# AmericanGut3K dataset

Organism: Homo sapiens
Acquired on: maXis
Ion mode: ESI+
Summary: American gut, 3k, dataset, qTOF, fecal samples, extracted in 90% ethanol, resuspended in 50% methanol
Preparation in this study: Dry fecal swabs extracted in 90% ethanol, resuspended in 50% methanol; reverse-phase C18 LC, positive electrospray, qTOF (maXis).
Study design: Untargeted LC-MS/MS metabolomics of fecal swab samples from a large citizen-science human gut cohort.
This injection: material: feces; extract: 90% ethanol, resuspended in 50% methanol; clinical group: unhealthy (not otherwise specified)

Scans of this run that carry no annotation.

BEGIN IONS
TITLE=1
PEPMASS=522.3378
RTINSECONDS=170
89.060 438
133.085 493
177.111 224
221.137 74
271.129 54
503.306 999
504.310 232
505.310 51
520.332 916
522.339 48
END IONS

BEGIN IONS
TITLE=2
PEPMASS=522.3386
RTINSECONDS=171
89.060 492
133.085 480
177.111 221
221.138 84
265.164 44
503.306 981
504.310 216
505.312 44
520.333 999
522.340 50
END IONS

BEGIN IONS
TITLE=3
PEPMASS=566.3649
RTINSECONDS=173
87.044 31
89.060 400
133.086 408
177.111 152
221.138 54
547.332 694
548.336 175
549.340 48
564.359 999
566.363 57
END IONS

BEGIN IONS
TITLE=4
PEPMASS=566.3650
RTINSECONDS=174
89.060 392
133.085 353
177.112 146
221.138 42
293.143 57
547.332 665
548.336 167
549.340 40
564.359 999
566.363 61
END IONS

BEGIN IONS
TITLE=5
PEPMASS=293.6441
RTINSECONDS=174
163.027 283
183.079 244
189.044 352
205.090 299
207.053 647
233.070 312
249.117 340
251.079 573
271.130 999
277.094 495
END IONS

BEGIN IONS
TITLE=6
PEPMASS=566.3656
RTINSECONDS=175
89.060 382
133.086 393
134.089 31
177.111 127
221.139 39
547.332 671
548.336 162
549.339 44
564.359 999
566.363 64
END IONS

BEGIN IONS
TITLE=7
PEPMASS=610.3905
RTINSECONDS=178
89.060 303
133.086 302
177.111 109
221.138 33
315.156 32
591.359 469
592.362 127
608.386 999
610.392 66
END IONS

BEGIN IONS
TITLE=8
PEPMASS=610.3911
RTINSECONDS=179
87.044 36
89.060 336
133.085 361
177.111 124
221.138 31
591.359 485
592.361 121
608.385 999
610.389 69
END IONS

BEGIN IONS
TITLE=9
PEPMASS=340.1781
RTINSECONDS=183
89.060 21
133.087 14
144.075 16
175.090 6
177.109 6
188.098 7
337.670 11
338.172 45
338.672 16
340.178 999
END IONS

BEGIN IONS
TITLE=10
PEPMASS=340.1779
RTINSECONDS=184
89.060 37
144.075 14
166.092 7
177.113 8
207.050 11
316.158 9
337.672 9
338.172 61
338.671 26
340.178 999
END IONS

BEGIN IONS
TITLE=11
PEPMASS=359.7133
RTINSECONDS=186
89.059 999
133.086 597
144.076 454
166.090 611
177.111 281
188.103 617
207.053 174
210.114 195
337.169 273
351.198 229
END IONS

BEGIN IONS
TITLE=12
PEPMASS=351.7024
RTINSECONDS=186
89.060 999
90.063 72
133.086 600
134.088 67
144.077 617
166.090 572
177.111 277
188.103 299
210.117 166
221.138 93
END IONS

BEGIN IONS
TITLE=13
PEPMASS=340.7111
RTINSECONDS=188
80.055 142
89.060 999
102.068 163
124.081 85
133.085 787
146.094 98
155.100 141
177.112 328
199.125 88
221.137 106
END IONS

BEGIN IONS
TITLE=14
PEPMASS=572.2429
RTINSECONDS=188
120.080 999
121.083 88
166.086 462
186.091 193
232.096 120
277.116 189
278.102 101
295.128 507
442.197 441
572.245 266
END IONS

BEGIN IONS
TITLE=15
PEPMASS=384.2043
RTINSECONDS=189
89.059 106
133.086 65
144.074 40
166.090 40
188.102 24
210.118 28
373.217 26
381.698 84
382.201 44
384.205 999
END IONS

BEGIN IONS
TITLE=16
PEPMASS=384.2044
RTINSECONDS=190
89.060 88
133.086 52
144.076 32
166.090 43
177.110 24
188.101 26
373.713 23
381.696 45
382.195 32
384.205 999
END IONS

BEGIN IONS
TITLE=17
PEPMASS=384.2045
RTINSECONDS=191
89.060 79
133.087 61
144.077 37
166.089 82
177.111 31
188.101 32
210.118 25
232.127 23
381.699 51
384.205 999
END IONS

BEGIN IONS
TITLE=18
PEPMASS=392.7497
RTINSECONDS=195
87.045 153
89.059 999
103.036 144
133.085 780
144.078 189
155.099 137
177.112 404
178.114 127
199.125 214
221.137 189
END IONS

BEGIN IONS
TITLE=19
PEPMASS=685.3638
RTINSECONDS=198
177.050 24
195.112 28
337.089 28
447.212 30
456.272 25
509.199 23
546.328 26
579.424 23
682.231 28
685.363 999
END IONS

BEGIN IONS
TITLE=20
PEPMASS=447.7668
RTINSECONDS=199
89.060 999
133.085 799
134.088 150
144.077 300
166.089 342
177.112 412
188.103 240
232.129 210
254.140 159
439.251 376
END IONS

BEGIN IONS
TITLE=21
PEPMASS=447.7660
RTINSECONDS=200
89.060 999
133.086 950
144.076 269
166.090 516
177.110 250
188.102 487
210.116 506
232.130 305
254.142 438
439.255 660
END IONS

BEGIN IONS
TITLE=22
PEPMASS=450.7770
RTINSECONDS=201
80.055 191
87.045 137
89.060 907
102.068 166
124.079 205
133.085 999
155.098 298
177.111 459
199.124 212
221.137 225
END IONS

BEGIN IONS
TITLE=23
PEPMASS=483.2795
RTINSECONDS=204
89.059 999
133.086 895
134.088 132
144.078 268
166.091 349
177.112 570
188.102 270
199.125 154
210.116 270
221.137 211
END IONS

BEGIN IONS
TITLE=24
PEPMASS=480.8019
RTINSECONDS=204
80.055 112
89.060 827
133.086 839
144.077 271
177.113 429
188.101 245
199.124 146
210.116 127
221.138 289
479.244 999
END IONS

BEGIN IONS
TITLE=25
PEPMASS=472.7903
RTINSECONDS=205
87.045 119
89.059 993
102.068 151
124.080 168
133.085 999
155.099 320
177.112 499
199.125 255
221.137 352
243.152 132
END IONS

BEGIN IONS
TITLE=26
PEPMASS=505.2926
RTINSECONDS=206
89.060 981
133.086 999
144.076 239
166.090 419
177.111 571
188.104 362
210.116 265
221.137 321
232.129 281
243.151 251
END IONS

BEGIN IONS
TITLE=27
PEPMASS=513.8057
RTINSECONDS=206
87.045 198
89.059 764
133.086 999
177.111 410
188.103 176
221.137 230
232.130 230
254.142 190
505.292 578
513.804 286
END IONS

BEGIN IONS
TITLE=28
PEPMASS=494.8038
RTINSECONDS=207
80.055 130
89.060 914
102.067 113
124.083 109
133.086 999
155.099 219
177.111 539
199.127 238
221.139 164
243.154 64
END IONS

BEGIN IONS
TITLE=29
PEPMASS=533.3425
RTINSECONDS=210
89.059 999
133.084 938
144.077 333
177.111 445
188.105 226
254.142 214
524.829 269
527.310 542
530.261 197
531.281 199
END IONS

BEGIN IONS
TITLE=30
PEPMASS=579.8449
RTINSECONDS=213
89.060 645
133.086 584
166.089 159
177.113 485
221.138 169
568.850 205
571.335 537
571.836 250
577.865 160
579.844 999
END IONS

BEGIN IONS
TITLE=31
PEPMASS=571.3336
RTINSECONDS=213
89.059 924
133.085 999
166.089 186
177.111 610
188.103 421
210.115 192
221.136 248
232.127 155
276.154 147
571.335 164
END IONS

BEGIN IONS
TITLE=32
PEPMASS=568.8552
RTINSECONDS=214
89.060 761
133.087 999
166.087 128
177.110 355
188.104 152
210.118 128
221.139 97
232.129 110
243.151 169
567.301 303
END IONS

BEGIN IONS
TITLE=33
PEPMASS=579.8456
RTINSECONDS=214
89.060 846
133.085 999
166.091 335
177.111 328
210.114 209
254.139 183
569.360 182
571.327 451
571.837 242
579.845 623
END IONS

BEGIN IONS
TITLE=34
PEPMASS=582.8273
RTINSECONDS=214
89.060 485
133.087 652
134.087 131
144.077 132
166.092 140
177.113 553
571.335 157
571.835 130
579.847 291
582.823 999
END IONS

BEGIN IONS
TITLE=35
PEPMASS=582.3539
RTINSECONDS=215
87.042 110
89.060 611
133.086 999
155.099 141
177.112 567
199.125 262
221.139 285
243.151 152
579.846 211
580.348 146
END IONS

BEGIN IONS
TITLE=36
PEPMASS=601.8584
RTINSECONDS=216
89.060 384
133.085 958
144.077 251
177.112 320
221.136 281
590.877 252
591.372 283
593.348 764
593.846 418
601.856 999
END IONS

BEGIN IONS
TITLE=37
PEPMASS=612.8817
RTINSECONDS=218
89.060 836
103.041 174
133.085 999
177.112 578
210.117 148
221.139 151
232.127 202
243.150 224
252.168 141
611.331 434
END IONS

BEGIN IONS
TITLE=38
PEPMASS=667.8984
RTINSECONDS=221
89.060 487
133.085 423
177.110 371
221.134 150
656.905 170
659.380 247
659.892 225
665.421 253
665.921 261
667.898 999
END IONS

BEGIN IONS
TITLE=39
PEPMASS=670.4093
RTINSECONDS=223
87.046 170
89.059 429
102.067 193
133.086 999
175.097 162
177.110 526
199.121 185
221.137 265
265.168 275
667.889 172
END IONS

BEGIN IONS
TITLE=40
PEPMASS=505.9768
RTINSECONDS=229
80.056 125
87.045 98
89.060 624
124.080 189
133.085 999
146.093 219
155.099 348
177.112 449
199.125 117
364.195 90
END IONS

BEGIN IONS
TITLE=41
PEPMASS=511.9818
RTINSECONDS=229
89.059 899
124.081 248
133.085 999
144.076 225
166.091 188
177.112 316
199.123 252
215.127 625
221.138 264
479.283 205
END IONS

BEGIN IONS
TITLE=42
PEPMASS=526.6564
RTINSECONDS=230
89.061 606
124.080 327
133.085 999
166.091 477
168.106 294
177.111 901
188.104 303
210.113 271
221.137 623
232.130 263
END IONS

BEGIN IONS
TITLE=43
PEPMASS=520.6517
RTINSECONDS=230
80.054 277
89.060 527
102.068 108
124.080 301
133.086 999
146.094 174
155.099 195
177.113 270
188.102 103
221.139 122
END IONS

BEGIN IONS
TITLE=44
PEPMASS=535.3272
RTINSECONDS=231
80.054 164
89.060 458
102.068 306
133.086 999
146.093 364
155.098 581
177.111 684
199.126 266
221.139 231
533.263 258
END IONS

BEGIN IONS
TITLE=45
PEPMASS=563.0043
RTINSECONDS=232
89.059 636
102.068 278
133.086 999
166.088 294
177.108 193
210.119 185
221.141 231
243.146 207
265.165 185
560.396 302
END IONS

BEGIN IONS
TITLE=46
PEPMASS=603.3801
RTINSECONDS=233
89.060 66
133.084 82
215.127 999
216.131 95
259.152 68
303.178 96
347.210 71
567.335 105
585.344 125
603.378 100
END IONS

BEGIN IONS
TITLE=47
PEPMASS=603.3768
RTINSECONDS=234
89.060 95
215.128 999
216.131 174
259.148 108
567.335 119
585.347 136
586.350 97
601.337 226
601.667 113
603.378 224
END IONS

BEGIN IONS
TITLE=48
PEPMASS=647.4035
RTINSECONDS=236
89.059 157
133.085 118
177.113 80
215.127 999
216.132 197
259.152 87
303.181 181
611.366 88
629.373 160
647.405 261
END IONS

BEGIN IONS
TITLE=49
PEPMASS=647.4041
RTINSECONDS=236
89.060 83
133.084 180
215.126 999
216.135 87
260.152 87
303.180 106
347.204 86
611.360 83
629.370 156
647.410 315
END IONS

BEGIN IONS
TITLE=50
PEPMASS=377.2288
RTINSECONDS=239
116.987 80
175.109 75
183.125 89
227.200 77
279.164 80
287.089 84
291.003 97
329.892 89
359.210 157
377.228 999
END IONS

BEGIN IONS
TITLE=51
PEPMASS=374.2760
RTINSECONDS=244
107.086 44
133.099 60
145.102 54
213.164 113
241.196 56
247.170 52
337.253 41
355.262 999
356.267 330
374.281 107
END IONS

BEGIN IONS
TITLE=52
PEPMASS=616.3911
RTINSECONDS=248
89.058 612
229.143 999
243.936 463
245.935 604
247.932 612
289.943 438
393.973 485
475.996 421
540.001 739
616.394 842
END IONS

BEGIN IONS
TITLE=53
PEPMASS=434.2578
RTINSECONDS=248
121.078 85
149.133 91
177.127 132
295.225 999
296.237 126
398.241 87
414.335 229
416.244 110
418.252 121
432.236 110
END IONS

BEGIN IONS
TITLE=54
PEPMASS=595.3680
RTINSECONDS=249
87.047 171
124.085 194
133.085 223
138.055 270
168.062 171
177.109 269
199.132 999
204.084 372
592.340 472
593.334 239
END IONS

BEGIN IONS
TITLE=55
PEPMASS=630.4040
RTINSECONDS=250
89.060 304
102.068 115
133.086 161
146.093 95
177.109 222
199.131 999
200.137 130
254.145 101
595.357 124
630.410 828
END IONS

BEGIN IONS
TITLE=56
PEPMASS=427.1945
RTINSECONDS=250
133.014 90
165.127 119
183.132 85
191.026 85
199.113 92
253.106 127
345.129 98
366.207 87
425.181 111
427.192 999
END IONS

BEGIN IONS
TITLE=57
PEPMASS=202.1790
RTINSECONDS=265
115.052 67
135.942 58
137.066 64
156.177 104
174.182 639
175.179 95
184.167 49
185.170 73
188.029 86
202.176 999
END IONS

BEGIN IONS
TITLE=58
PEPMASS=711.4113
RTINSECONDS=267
79.055 134
89.057 124
102.068 127
123.082 170
221.126 214
282.081 117
310.159 160
385.091 127
709.380 157
711.412 999
END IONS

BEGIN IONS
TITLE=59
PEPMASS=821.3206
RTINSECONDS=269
83.052 150
105.070 105
177.116 115
487.243 94
672.406 112
704.025 94
818.384 105
819.407 130
819.457 122
821.320 999
END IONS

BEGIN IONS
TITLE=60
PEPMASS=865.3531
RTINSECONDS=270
129.073 78
173.139 96
238.077 85
361.223 103
386.092 83
429.119 78
486.214 80
578.280 94
589.300 98
865.350 999
END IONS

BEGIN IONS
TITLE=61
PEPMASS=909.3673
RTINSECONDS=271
85.031 129
105.070 122
123.075 122
133.106 202
193.044 175
642.569 122
788.020 136
846.151 132
905.391 169
909.373 999
END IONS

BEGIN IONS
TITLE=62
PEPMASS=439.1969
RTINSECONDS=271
128.971 74
135.076 89
197.134 104
317.220 85
319.150 115
379.167 278
437.167 111
437.236 111
437.289 76
439.196 999
END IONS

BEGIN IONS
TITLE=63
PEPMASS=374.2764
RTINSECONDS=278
145.101 60
159.115 76
199.149 72
213.162 78
239.179 100
245.152 71
254.202 75
355.262 999
356.266 252
374.274 110
END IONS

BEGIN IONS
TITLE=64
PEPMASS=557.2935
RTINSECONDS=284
81.073 112
117.093 105
221.154 147
357.277 733
358.282 300
375.289 164
555.279 90
555.309 164
555.370 95
557.297 999
END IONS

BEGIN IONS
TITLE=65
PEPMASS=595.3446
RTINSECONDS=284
124.074 104
180.101 999
181.107 190
215.126 129
243.157 110
301.151 178
303.168 632
304.179 315
343.170 120
593.342 169
END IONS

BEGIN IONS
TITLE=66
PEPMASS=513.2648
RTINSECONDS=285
80.054 90
101.062 117
133.099 87
149.021 96
168.099 87
191.077 85
275.204 93
333.195 87
511.266 87
513.268 999
END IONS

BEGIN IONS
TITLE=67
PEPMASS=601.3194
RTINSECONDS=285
125.097 83
239.117 95
253.131 323
254.138 97
347.145 76
403.186 70
540.253 92
599.222 83
599.271 259
601.319 999
END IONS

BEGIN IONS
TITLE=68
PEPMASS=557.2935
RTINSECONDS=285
79.055 81
131.071 89
144.073 118
355.257 112
357.279 112
417.271 128
541.395 118
554.356 89
555.233 109
557.293 999
END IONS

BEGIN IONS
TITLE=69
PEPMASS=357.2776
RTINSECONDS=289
95.085 176
145.099 110
181.119 206
201.160 125
215.175 133
216.177 94
275.199 168
339.274 173
355.121 135
357.277 999
END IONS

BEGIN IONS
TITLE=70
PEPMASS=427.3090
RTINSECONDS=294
171.137 999
172.141 115
409.282 126
410.283 38
END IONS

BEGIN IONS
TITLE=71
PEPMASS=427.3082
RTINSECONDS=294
171.137 999
172.141 85
409.279 141
END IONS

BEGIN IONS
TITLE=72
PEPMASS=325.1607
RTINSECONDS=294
123.120 78
156.991 50
168.083 56
207.177 62
214.947 48
240.984 50
243.064 51
265.142 102
323.179 129
325.160 999
END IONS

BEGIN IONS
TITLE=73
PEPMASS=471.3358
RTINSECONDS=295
133.085 35
171.138 999
172.141 90
453.305 131
454.309 47
471.340 41
END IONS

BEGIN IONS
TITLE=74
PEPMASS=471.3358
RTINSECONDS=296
171.137 999
172.140 129
453.306 178
454.308 36
471.334 41
END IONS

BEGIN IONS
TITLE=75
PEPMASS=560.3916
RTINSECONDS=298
89.060 58
133.086 45
171.137 999
172.141 121
541.358 168
542.360 49
558.385 342
END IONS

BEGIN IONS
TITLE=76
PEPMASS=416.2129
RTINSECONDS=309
119.085 999
120.089 107
135.080 166
END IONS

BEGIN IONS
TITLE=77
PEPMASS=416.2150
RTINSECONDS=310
119.085 999
120.089 122
135.079 135
416.213 30
END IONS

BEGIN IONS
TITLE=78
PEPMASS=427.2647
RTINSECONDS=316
123.118 73
254.250 138
256.247 50
285.240 999
286.246 282
365.205 49
408.252 160
425.247 71
425.288 54
427.262 115
END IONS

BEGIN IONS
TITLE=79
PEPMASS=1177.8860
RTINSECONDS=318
357.278 999
358.281 255
375.289 86
785.594 242
786.597 121
787.601 33
END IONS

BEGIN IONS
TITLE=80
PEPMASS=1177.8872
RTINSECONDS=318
357.278 999
358.282 248
359.286 37
375.288 87
785.594 250
786.598 123
787.604 33
END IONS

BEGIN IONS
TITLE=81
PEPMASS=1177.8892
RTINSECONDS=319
229.197 34
357.278 999
358.282 269
375.291 99
785.594 302
786.597 169
787.603 30
END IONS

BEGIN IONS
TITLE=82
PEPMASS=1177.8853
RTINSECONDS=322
339.268 61
357.279 999
358.282 234
359.285 31
375.289 130
376.293 31
785.594 298
786.599 155
787.602 39
END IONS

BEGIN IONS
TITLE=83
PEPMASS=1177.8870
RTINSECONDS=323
339.268 53
357.279 999
358.282 247
375.289 134
376.291 32
785.593 347
786.596 175
787.601 42
END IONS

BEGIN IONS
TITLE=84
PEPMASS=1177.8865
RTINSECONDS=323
339.269 51
357.279 999
358.282 238
375.289 156
376.291 41
785.594 381
786.597 182
787.599 49
END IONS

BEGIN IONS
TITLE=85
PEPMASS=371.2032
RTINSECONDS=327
133.085 33
149.125 35
168.061 35
169.035 34
177.056 56
205.156 38
312.123 39
346.214 41
369.287 57
371.205 999
END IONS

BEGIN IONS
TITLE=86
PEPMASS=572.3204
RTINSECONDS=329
158.082 229
299.253 381
313.273 999
314.274 148
518.292 280
519.300 126
555.291 289
569.322 243
570.333 137
572.318 378
END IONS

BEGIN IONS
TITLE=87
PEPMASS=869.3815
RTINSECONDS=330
119.091 100
128.063 117
134.026 95
159.118 107
274.119 119
749.320 119
809.364 181
865.525 112
867.497 107
869.383 999
END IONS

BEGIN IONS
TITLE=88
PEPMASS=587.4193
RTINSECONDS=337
89.060 47
133.084 42
199.169 999
200.172 106
569.389 117
570.395 32
587.419 94
END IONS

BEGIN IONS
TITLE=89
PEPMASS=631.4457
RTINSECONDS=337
89.059 57
133.084 41
199.169 999
200.172 132
613.417 123
614.422 44
631.445 163
END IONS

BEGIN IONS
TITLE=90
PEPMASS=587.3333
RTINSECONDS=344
122.059 215
140.071 167
158.081 546
176.091 339
294.074 178
313.273 999
314.277 208
514.294 150
532.303 717
533.307 232
END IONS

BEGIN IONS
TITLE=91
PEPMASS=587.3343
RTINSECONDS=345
122.062 198
140.068 164
158.080 485
176.092 307
227.177 157
313.274 999
314.278 192
514.291 164
532.307 649
587.334 183
END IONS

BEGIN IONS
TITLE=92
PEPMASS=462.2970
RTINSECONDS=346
159.115 97
169.163 125
290.280 213
308.294 165
415.175 111
417.133 95
435.145 159
440.153 97
458.166 195
462.294 999
END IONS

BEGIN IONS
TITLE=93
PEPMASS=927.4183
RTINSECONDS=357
133.093 155
565.312 117
567.303 108
745.393 105
865.415 117
867.402 223
868.402 107
868.453 155
925.441 755
927.425 999
END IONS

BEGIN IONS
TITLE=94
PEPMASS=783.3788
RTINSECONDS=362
541.319 105
543.292 117
663.343 118
721.364 125
723.365 203
779.375 129
781.393 716
781.461 180
781.512 117
783.384 999
END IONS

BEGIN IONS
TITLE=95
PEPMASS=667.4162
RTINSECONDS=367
89.060 946
124.081 282
133.085 788
177.111 623
221.137 262
451.229 297
495.260 231
665.426 527
665.753 358
667.412 999
END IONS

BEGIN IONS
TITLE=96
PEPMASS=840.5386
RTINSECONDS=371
133.086 17
227.199 33
228.203 34
229.207 14
639.357 21
836.584 31
837.503 48
838.003 38
838.506 26
840.538 999
END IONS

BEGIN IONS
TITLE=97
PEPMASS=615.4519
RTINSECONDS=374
89.060 60
133.086 63
227.200 999
228.203 151
597.422 182
598.425 54
615.452 175
END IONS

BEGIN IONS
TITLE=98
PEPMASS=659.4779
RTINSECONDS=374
89.060 60
133.085 65
227.200 999
228.203 157
641.448 84
659.479 135
END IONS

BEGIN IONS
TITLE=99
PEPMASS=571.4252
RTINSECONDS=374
89.060 41
133.085 41
227.200 999
228.204 162
553.396 118
554.398 39
571.423 76
END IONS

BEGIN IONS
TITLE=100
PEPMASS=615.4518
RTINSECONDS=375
89.060 46
133.085 57
227.200 999
228.203 141
597.422 167
598.424 58
615.452 175
END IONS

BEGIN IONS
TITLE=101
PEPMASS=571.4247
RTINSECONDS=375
89.060 46
133.085 36
227.200 999
228.203 163
553.395 123
554.400 40
571.425 72
END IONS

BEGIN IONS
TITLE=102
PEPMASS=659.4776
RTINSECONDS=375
89.060 52
133.085 58
227.200 999
228.203 146
641.448 92
642.451 31
659.478 132
END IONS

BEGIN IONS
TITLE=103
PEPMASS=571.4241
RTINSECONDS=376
89.060 38
133.086 48
227.200 999
228.204 160
553.395 131
554.399 39
571.424 83
END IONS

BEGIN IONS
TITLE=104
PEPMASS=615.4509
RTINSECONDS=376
89.060 47
133.086 44
227.200 999
228.203 176
597.421 107
598.422 30
615.453 121
END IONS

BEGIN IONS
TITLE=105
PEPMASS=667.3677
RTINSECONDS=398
227.200 654
325.272 67
427.286 112
487.309 148
547.328 200
607.344 338
608.347 69
665.389 183
665.435 68
667.366 999
END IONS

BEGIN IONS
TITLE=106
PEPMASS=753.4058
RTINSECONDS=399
133.086 150
307.263 117
325.273 94
633.361 89
693.388 260
694.390 92
749.462 305
750.469 335
751.418 272
753.404 999
END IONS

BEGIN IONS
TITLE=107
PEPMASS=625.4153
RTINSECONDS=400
227.200 184
245.935 45
393.970 38
455.984 31
475.988 30
477.991 43
540.005 72
622.029 999
623.032 286
END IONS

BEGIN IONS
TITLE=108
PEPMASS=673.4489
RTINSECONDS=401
89.058 52
119.086 23
133.084 36
220.039 52
247.247 27
304.080 55
307.257 31
670.389 25
671.375 36
673.448 999
END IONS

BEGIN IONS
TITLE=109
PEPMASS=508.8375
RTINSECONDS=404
89.060 58
133.085 125
177.111 117
227.200 981
228.204 151
254.142 75
255.231 999
256.236 204
447.269 48
507.293 113
END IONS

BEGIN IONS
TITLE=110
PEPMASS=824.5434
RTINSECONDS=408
255.230 29
256.235 23
595.331 27
820.594 18
824.544 999
END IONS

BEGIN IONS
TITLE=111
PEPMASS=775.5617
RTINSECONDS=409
89.060 63
133.085 59
255.231 999
256.234 154
757.531 53
775.561 176
END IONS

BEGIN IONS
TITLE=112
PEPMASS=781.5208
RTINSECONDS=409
779.514 999
781.520 110
END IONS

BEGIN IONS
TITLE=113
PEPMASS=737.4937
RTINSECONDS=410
735.488 999
737.496 102
END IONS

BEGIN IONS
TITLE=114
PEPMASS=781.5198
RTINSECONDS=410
779.514 999
781.520 110
END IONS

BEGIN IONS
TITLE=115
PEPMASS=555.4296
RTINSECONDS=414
133.086 32
255.231 999
256.234 178
537.399 123
538.403 41
555.429 54
END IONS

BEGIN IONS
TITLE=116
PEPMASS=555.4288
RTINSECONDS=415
133.085 36
255.231 999
256.235 166
537.399 199
538.403 57
555.431 82
END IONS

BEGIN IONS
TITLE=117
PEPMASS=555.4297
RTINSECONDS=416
133.085 46
255.231 999
256.234 161
537.401 143
538.404 47
555.428 54
END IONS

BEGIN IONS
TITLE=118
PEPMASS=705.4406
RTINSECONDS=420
329.154 116
331.175 109
447.219 219
448.221 130
547.310 809
548.310 209
563.306 999
564.304 133
702.455 252
705.444 845
END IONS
